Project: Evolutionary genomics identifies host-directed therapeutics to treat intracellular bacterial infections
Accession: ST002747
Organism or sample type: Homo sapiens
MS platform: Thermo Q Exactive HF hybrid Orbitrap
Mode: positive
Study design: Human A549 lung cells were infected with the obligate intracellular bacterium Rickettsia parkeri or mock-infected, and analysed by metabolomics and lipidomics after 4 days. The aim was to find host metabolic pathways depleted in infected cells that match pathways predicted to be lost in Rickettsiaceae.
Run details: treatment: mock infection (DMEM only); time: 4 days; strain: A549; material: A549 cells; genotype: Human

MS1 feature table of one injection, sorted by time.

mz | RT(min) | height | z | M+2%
133.080 | 9.50 | 5.8e5 | - | -
184.058 | 9.50 | 5.5e5 | - | -
184.091 | 9.50 | 4.0e5 | - | -
197.101 | 9.50 | 2.3e5 | - | -
378.177 | 9.51 | 1.1e6 | 1 | -
257.124 | 9.51 | 9.6e5 | - | -
114.066 | 9.51 | 1.4e6 | - | -
612.814 | 9.51 | 5.9e5 | 2 | -
345.140 | 9.51 | 4.4e5 | - | -
596.076 | 9.51 | 3.0e5 | - | -
695.347 | 9.51 | 2.8e5 | - | -
221.085 | 9.51 | 2.8e5 | - | -
433.193 | 9.51 | 2.7e5 | - | -
63.787 | 9.51 | 2.4e5 | - | -
447.251 | 9.51 | 2.3e5 | - | -
184.065 | 9.52 | 1.3e6 | - | -
220.092 | 9.52 | 7.1e5 | - | -
292.697 | 9.52 | 4.4e5 | - | -
571.837 | 9.52 | 2.4e5 | 2 | -
118.086 | 9.53 | 2.0e6 | - | -
106.086 | 9.53 | 1.3e6 | - | -
329.193 | 9.53 | 8.8e5 | - | -
262.103 | 9.53 | 7.7e5 | - | -
380.112 | 9.53 | 6.0e5 | - | -
559.345 | 9.53 | 5.3e5 | 2 | -
453.749 | 9.53 | 4.7e5 | 2 | -
283.019 | 9.53 | 4.1e5 | - | -
817.014 | 9.53 | 3.7e5 | - | -
261.661 | 9.53 | 3.6e5 | - | -
184.053 | 9.53 | 3.4e5 | - | -
808.940 | 9.53 | 2.7e5 | 2 | -
411.769 | 9.53 | 2.6e5 | - | -
392.755 | 9.53 | 2.5e5 | - | -
302.835 | 9.54 | 1.8e6 | 3 | -
109.028 | 9.54 | 8.8e5 | - | -
677.888 | 9.54 | 8.7e5 | 2 | -
136.062 | 9.54 | 8.4e5 | - | -
260.053 | 9.54 | 5.5e5 | - | -
293.098 | 9.54 | 4.1e5 | - | -
817.216 | 9.54 | 3.2e5 | - | -
